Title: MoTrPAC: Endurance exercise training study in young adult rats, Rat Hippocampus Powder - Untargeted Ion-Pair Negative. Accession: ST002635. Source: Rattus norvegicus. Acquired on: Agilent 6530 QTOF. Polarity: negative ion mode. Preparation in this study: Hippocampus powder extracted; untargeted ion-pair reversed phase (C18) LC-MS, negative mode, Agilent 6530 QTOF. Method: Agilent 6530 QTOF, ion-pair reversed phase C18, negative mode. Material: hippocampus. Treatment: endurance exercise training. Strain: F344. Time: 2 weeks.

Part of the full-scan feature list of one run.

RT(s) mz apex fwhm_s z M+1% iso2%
754 1160.678 8.7e2 32 - - -
756 905.747 9.0e2 22 - - -
756 625.037 8.9e2 11 - - -
757 131.945 9.1e2 12 - - -
758 593.031 1.0e3 8 - - -
758 990.724 9.3e2 21 - - -
760 512.269 1.2e3 9 - - -
762 484.375 9.3e2 12 - - -
762 669.023 8.7e2 13 - - -
763 511.023 9.1e2 6 - - -
763 161.914 8.9e2 23 - - -
765 653.034 1.1e3 7 - - -
766 659.036 1.2e3 19 - - -
766 513.992 1.0e3 31 - - -
766 645.027 8.8e2 9 - - -
766 637.022 8.7e2 12 - - -
767 115.921 1.0e3 16 - - -
767 735.027 9.1e2 8 - - -
768 474.234 1.2e3 8 - - -
768 695.030 8.7e2 9 - - -
769 633.032 1.1e3 8 - - -
769 681.043 9.6e2 13 - - -
769 663.024 8.9e2 16 - - -
769 751.017 8.6e2 9 - - -
770 631.008 1.2e3 10 - - -
770 815.046 8.7e2 10 - - -
771 1153.212 1.2e3 5 - - -
771 637.036 1.2e3 7 - - -
771 627.037 1.1e3 11 - - -
771 609.039 1.1e3 20 - - -
771 731.037 9.9e2 7 - - -
771 431.287 9.8e2 8 - - -
771 803.050 9.2e2 15 - - -
772 719.038 1.0e3 17 - - -
772 425.338 8.9e2 9 - - -
773 587.026 1.1e3 9 - - -
773 645.015 1.0e3 6 - - -
773 765.054 1.0e3 10 - - -
773 747.043 8.8e2 14 - - -
774 715.043 1.0e3 11 1 44 107
774 581.017 8.6e2 13 - - -
775 703.043 1.2e3 15 - - -
775 511.016 9.4e2 20 - - -
775 869.052 8.5e2 11 - - -
776 605.050 1.1e3 6 - - -
776 705.045 1.0e3 8 - - -
776 821.047 9.9e2 12 - - -
776 753.032 9.8e2 8 - - -
776 797.040 9.3e2 23 - - -
776 531.021 9.2e2 14 - - -
776 621.024 8.9e2 11 - - -
777 777.057 1.0e3 12 - - -
777 707.051 1.0e3 7 - - -
777 725.036 9.9e2 6 - - -
778 595.996 1.2e3 27 - - -
778 729.033 1.1e3 13 - - -
779 631.026 1.1e3 7 - - -
779 613.022 1.0e3 14 - - -
779 607.040 9.9e2 10 - - -
779 531.012 9.1e2 8 - - -
780 558.328 2.0e3 6 - - -
780 555.355 1.9e3 4 - - -
780 428.276 1.0e3 6 - - -
781 811.047 1.1e3 24 - - -
781 826.015 9.9e2 13 - - -
781 841.035 9.8e2 8 - - -
781 696.026 9.1e2 18 - - -
782 645.030 1.0e3 7 - - -
782 561.024 1.0e3 9 - - -
782 683.055 9.3e2 5 - - -
782 877.037 8.7e2 10 - - -
783 627.032 1.4e3 53 - - -
783 675.029 1.3e3 14 - - -
783 781.047 1.2e3 14 - - -
784 591.033 1.6e3 18 1 42 -
784 743.039 1.2e3 17 - - -
784 745.019 1.1e3 5 - - -
784 829.050 1.1e3 17 - - -
784 807.041 1.1e3 7 - - -
784 817.045 1.0e3 12 - - -
784 718.047 8.9e2 7 - - -
784 889.036 8.8e2 10 - - -
784 640.036 8.5e2 15 - - -
785 653.044 1.8e3 18 - - -
785 401.338 1.5e3 10 1 29 -
785 551.025 1.4e3 7 - - -
785 661.030 1.2e3 12 - - -
785 733.042 1.2e3 19 - - -
785 385.271 1.1e3 4 - - -
785 905.042 9.7e2 8 - - -
786 663.036 1.4e3 23 - - -
786 143.991 1.3e3 27 - - -
786 861.047 1.2e3 5 - - -
786 554.010 1.1e3 18 - - -
786 783.057 1.1e3 6 - - -
787 689.041 1.6e3 30 - - -
787 609.035 1.4e3 24 - - -
787 771.033 1.3e3 8 - - -
787 757.036 1.2e3 6 1 75 -
787 927.045 8.9e2 10 - - -
